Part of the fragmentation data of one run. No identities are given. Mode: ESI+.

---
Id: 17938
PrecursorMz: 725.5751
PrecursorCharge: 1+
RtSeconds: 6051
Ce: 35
productMz: [239.0210,295.1452,313.1956,316.2936,331.2258,354.1663,367.2916,413.2884,430.6609,469.2812,551.5342,568.6418,569.2925,625.4442,657.3212,666.4536,690.3213,706.9016,707.6808]
h: [3,4,19,5,3,3,4,80,2,100,28,3,15,6,2,29,3,4,2]

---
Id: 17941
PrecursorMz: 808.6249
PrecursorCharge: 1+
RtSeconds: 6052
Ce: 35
productMz: [419.4822,496.3790]
h: [6,100]

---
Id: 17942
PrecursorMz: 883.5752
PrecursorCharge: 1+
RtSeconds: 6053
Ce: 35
productMz: [239.8896,372.1383,449.0357,479.5691,485.4258,523.3945,529.7176,542.8719,552.5896,557.8869,569.8153,570.8340,571.5222,573.5627,574.3109,588.3894,601.3484,623.6879,627.5226,635.5464,655.2211,665.2847,707.7874,711.2101,769.1964,781.3472,791.9124,847.8420,864.4446,865.4741]
h: [21,16,11,39,9,43,13,34,27,12,8,88,25,10,7,21,6,19,26,45,27,10,12,22,8,40,11,26,100,100]

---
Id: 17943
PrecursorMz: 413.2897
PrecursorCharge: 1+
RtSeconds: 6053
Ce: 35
productMz: [175.0200,239.0477,257.2807,313.2896]
h: [11,4,4,100]

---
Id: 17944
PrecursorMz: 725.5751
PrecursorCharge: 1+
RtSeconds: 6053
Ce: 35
productMz: [257.2990,295.1903,313.2800,316.3883,331.1967,413.2625,431.1252,469.2890,551.6105,568.7007,569.4166,625.6103,657.6049,666.4738,689.6322,706.5975,707.6652]
h: [2,4,16,4,2,64,6,100,30,4,6,4,2,21,3,4,3]

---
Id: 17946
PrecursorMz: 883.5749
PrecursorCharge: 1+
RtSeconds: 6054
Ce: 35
productMz: [311.0962,313.3328,345.0449,351.3171,371.1795,388.2293,409.3918,420.6656,493.3795,520.1556,527.3801,540.2697,570.4231,571.3012,573.4778,591.8716,599.5071,601.5698,604.4906,605.6175,626.3872,627.6164,654.5457,657.9668,675.2097,690.7835,699.8146,729.4919,736.5886,739.4709,748.4694,767.7444,783.4465,833.4036,839.9000,865.4724]
h: [67,15,68,42,90,20,34,31,25,51,26,49,74,58,25,44,59,18,20,75,47,83,17,52,33,31,18,75,54,52,24,50,100,38,35,67]

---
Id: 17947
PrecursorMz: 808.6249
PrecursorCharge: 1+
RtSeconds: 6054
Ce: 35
productMz: [419.3397,496.4041]
h: [6,100]

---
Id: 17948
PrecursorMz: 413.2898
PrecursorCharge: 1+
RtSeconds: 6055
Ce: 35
productMz: [175.0343,239.0553,257.2773,313.3004]
h: [12,3,6,100]

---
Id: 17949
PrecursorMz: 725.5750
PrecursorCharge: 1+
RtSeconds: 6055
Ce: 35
productMz: [295.2180,313.1892,331.2225,413.3065,430.9287,469.3382,551.6412,569.0441,625.5415,666.5095,690.3311,706.6944,707.5192]
h: [4,15,5,69,3,100,23,10,4,23,3,3,2]

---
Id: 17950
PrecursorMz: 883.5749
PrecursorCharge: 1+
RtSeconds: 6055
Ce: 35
productMz: [301.8640,398.3823,443.7399,459.3785,496.4001,519.5901,528.6521,554.7296,560.1901,570.8998,572.4711,576.2422,588.6802,591.9669,599.6073,600.5853,628.1452,646.5829,655.2112,683.2810,687.9410,694.4034,711.9128,748.7624,762.4617,783.7604,793.0590,795.0840,817.6884,846.4323,865.4311,866.3586,867.5745]
h: [12,24,27,17,21,29,28,54,13,25,41,28,18,20,8,53,14,7,19,38,34,46,19,8,14,10,27,8,6,7,21,100,27]

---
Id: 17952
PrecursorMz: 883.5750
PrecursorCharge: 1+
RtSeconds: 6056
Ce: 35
productMz: [380.4479,453.4250,454.4912,524.4497,572.9056,573.8205,579.4809,605.3652,612.4540,658.5096,691.5059,692.1345,702.1946,716.4888,733.5751,748.2621,783.6328,784.4144,810.6768,837.2947,865.5583,866.6544]
h: [14,53,67,28,24,24,51,15,21,17,38,12,42,54,95,28,49,20,29,11,60,100]

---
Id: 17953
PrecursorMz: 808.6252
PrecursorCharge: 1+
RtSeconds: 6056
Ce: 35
productMz: [419.4107,496.4645,497.5602]
h: [4,100,33]

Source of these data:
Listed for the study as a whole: food metagenome, blank sample
Instrument: LTQ-FT (Thermo Fisher Scientific)
Sample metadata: food: Bread; organism: food metagenome
Title: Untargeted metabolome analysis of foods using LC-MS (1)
